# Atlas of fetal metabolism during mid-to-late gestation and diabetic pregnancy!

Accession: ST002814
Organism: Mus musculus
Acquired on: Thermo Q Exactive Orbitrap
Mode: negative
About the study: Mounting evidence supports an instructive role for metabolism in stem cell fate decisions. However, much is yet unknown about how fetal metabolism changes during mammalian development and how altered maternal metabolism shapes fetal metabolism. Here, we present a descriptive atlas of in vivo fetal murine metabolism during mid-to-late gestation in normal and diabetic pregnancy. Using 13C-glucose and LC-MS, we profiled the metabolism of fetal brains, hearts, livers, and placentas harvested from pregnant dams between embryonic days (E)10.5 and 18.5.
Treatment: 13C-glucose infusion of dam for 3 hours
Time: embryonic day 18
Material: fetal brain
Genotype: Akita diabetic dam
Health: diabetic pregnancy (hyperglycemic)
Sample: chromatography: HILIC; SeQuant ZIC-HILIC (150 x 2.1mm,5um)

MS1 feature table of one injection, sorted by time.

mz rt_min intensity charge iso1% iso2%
476.130 4.16 3.9e4 - - -
281.017 4.16 3.6e4 - - -
509.112 4.16 3.2e4 - - -
110.023 4.16 2.9e4 - - -
149.055 4.16 2.6e4 - - -
94.969 4.16 2.5e4 - - -
271.056 4.16 2.4e4 - - -
487.130 4.21 1.6e5 1 21 -
90.036 4.21 1.5e5 - - -
462.172 4.21 1.4e5 1 32 -
223.038 4.21 1.3e5 - - -
182.936 4.21 1.1e5 - - -
333.093 4.21 1.0e5 1 27 -
73.028 4.21 9.6e4 - - -
174.039 4.21 6.6e4 - - -
111.032 4.21 5.6e4 - - -
327.044 4.21 5.4e4 - - -
154.946 4.21 3.6e4 - - -
336.103 4.21 3.3e4 - - -
273.985 4.21 3.3e4 - - -
244.058 4.21 2.6e4 - - -
152.034 4.21 2.5e4 - - -
205.159 4.21 2.1e4 - - -
288.985 4.26 2.3e5 - - -
217.034 4.26 1.6e5 - - -
270.975 4.26 1.2e5 - - -
183.028 4.26 1.2e5 - - -
111.049 4.26 7.4e4 - - -
233.083 4.26 6.8e4 - - -
192.066 4.26 5.5e4 - - -
116.927 4.26 5.5e4 - - -
185.028 4.26 4.0e4 - - -
344.088 4.26 3.6e4 - - -
187.013 4.26 3.0e4 - - -
219.041 4.26 2.8e4 - - -
227.092 4.26 2.8e4 - - -
148.060 4.26 2.8e4 - - -
381.005 4.26 2.7e4 - - -
166.110 4.26 2.7e4 - - -
113.034 4.26 1.6e4 - - -
379.100 4.31 1.7e5 1 25 -
71.012 4.31 1.5e5 - - -
435.088 4.31 1.5e5 1 19 -
413.166 4.31 1.0e5 - - -
94.049 4.31 9.9e4 - - -
481.192 4.31 8.1e4 - - -
281.035 4.31 6.0e4 - - -
291.995 4.31 5.6e4 - - -
401.082 4.31 5.0e4 - - -
188.060 4.31 4.4e4 - - -
93.045 4.31 4.1e4 - - -
145.013 4.31 3.9e4 - - -
103.919 4.31 3.8e4 - - -
323.064 4.31 3.7e4 - - -
415.065 4.31 3.5e4 - - -
448.156 4.31 3.0e4 - - -
151.039 4.31 2.1e4 - - -
221.011 4.36 2.0e5 1 25 -
374.156 4.36 1.8e5 1 24 -
279.038 4.36 1.8e5 - - -
157.012 4.36 1.8e5 - - -
92.036 4.36 1.5e5 - - -
224.022 4.36 1.3e5 - - -
182.988 4.36 1.1e5 - - -
130.069 4.36 9.4e4 - - -
91.007 4.36 9.2e4 - - -
226.082 4.36 8.4e4 - - -
346.118 4.36 8.0e4 - - -
339.049 4.36 7.9e4 - - -
130.080 4.36 5.3e4 - - -
434.075 4.36 5.0e4 - - -
197.004 4.36 4.5e4 - - -
239.039 4.36 3.8e4 - - -
217.051 4.36 3.5e4 - - -
190.060 4.36 3.3e4 - - -
324.074 4.36 3.2e4 - - -
278.070 4.36 2.8e4 - - -
173.956 4.36 2.1e4 - - -
130.040 4.42 1.6e5 - - -
298.023 4.42 1.5e5 - - -
90.004 4.42 1.4e5 - - -
130.102 4.42 1.0e5 - - -
182.971 4.42 9.8e4 - - -
106.942 4.42 7.1e4 - - -
461.151 4.42 6.7e4 1 31 -
451.146 4.42 6.5e4 - - -
151.951 4.42 4.7e4 - - -
293.051 4.42 4.7e4 - - -
99.007 4.42 4.1e4 - - -
182.974 4.42 3.5e4 - - -
94.989 4.42 3.0e4 - - -
413.086 4.42 2.9e4 - - -
235.038 4.42 2.6e4 - - -
102.063 4.42 2.3e4 - - -
130.075 4.42 2.3e4 - - -
93.016 4.42 2.1e4 - - -
153.001 4.42 2.0e4 - - -
207.076 4.47 1.9e5 - - -
169.016 4.47 1.6e5 - - -
130.124 4.47 9.7e4 - - -
182.938 4.47 8.5e4 - - -
130.070 4.47 8.5e4 - - -
91.021 4.47 8.1e4 - - -
325.967 4.47 5.9e4 - - -
304.052 4.47 5.3e4 - - -
342.013 4.47 4.7e4 - - -
131.083 4.47 4.0e4 - - -
196.072 4.47 3.6e4 - - -
205.090 4.47 3.5e4 - - -
398.087 4.47 3.4e4 - - -
201.112 4.47 3.4e4 - - -
130.065 4.47 3.3e4 - - -
197.021 4.47 3.3e4 - - -
184.989 4.47 3.1e4 - - -
142.086 4.47 2.9e4 - - -
242.102 4.47 2.9e4 - - -
130.095 4.47 2.6e4 - - -
136.027 4.47 2.3e4 - - -
128.050 4.47 2.1e4 - - -
128.018 4.47 2.1e4 - - -
132.093 4.47 2.0e4 - - -
305.136 4.47 1.8e4 - - -
200.002 4.47 1.5e4 - - -
220.092 4.52 2.4e5 1 18 15
308.073 4.52 6.6e4 - - -
308.080 4.52 3.8e4 - - -
231.098 4.52 3.5e4 - - -
286.055 4.52 2.8e4 - - -
173.983 4.52 2.8e4 - - -
370.091 4.52 2.8e4 - - -
182.978 4.52 2.4e4 - - -
130.106 4.52 2.3e4 - - -
241.107 4.52 1.9e4 - - -
322.113 4.58 1.1e5 - - -
280.078 4.58 7.7e4 - - -
411.126 4.58 7.0e4 - - -
267.083 4.58 5.1e4 - - -
386.120 4.58 3.8e4 - - -
273.076 4.58 3.7e4 - - -
264.073 4.58 3.5e4 - - -
339.122 4.58 3.0e4 - - -
447.208 4.58 2.8e4 - - -
220.008 4.58 2.2e4 - - -
132.047 4.58 2.1e4 - - -
107.049 4.58 1.6e4 - - -
112.039 4.58 1.4e4 - - -
256.093 4.58 1.4e4 - - -
235.953 4.63 2.2e5 - - -
236.004 4.63 1.3e5 - - -
146.965 4.63 7.1e4 - - -
184.967 4.63 6.5e4 - - -
131.044 4.63 6.2e4 - - -
158.117 4.63 5.7e4 - - -
150.016 4.63 3.9e4 - - -
313.930 4.63 2.6e4 - - -
236.952 4.63 2.4e4 - - -
300.119 4.63 2.2e4 - - -
253.031 4.63 2.2e4 - - -
444.197 4.63 2.2e4 - - -
139.050 4.63 1.8e4 - - -
237.950 4.63 1.4e4 - - -
156.012 4.68 1.9e5 - - -
176.055 4.68 9.3e4 - - -
281.098 4.68 9.1e4 - - -
302.000 4.68 8.7e4 - - -
160.097 4.68 8.5e4 - - -
130.081 4.68 6.4e4 - - -
130.090 4.68 5.7e4 - - -
264.108 4.68 5.4e4 - - -
165.997 4.68 4.0e4 - - -
182.048 4.68 3.7e4 - - -
270.101 4.68 2.7e4 - - -
348.090 4.68 2.6e4 - - -
393.071 4.68 2.4e4 - - -
166.060 4.68 2.1e4 - - -
215.103 4.68 1.7e4 - - -
130.047 4.73 1.3e5 - - -
182.898 4.73 1.3e5 - - -
157.015 4.73 8.6e4 - - -
280.085 4.73 7.9e4 - - -
202.107 4.73 7.6e4 - - -
144.974 4.73 6.5e4 - - -
250.067 4.73 6.1e4 - - -
158.018 4.73 5.3e4 - - -
184.894 4.73 4.6e4 - - -
189.087 4.73 4.1e4 - - -
336.897 4.73 3.8e4 - - -
390.133 4.73 3.2e4 - - -
310.096 4.73 2.8e4 - - -
431.141 4.73 2.6e4 - - -
184.097 4.73 2.3e4 - - -
220.935 4.73 2.1e4 - - -
160.948 4.73 1.8e4 - - -
185.092 4.73 1.7e4 - - -
195.043 4.79 2.5e5 1 14 -
253.049 4.79 1.7e5 - - -
198.054 4.79 5.3e4 - - -
145.998 4.79 4.6e4 - - -
147.995 4.79 4.5e4 - - -
284.082 4.79 4.4e4 - - -
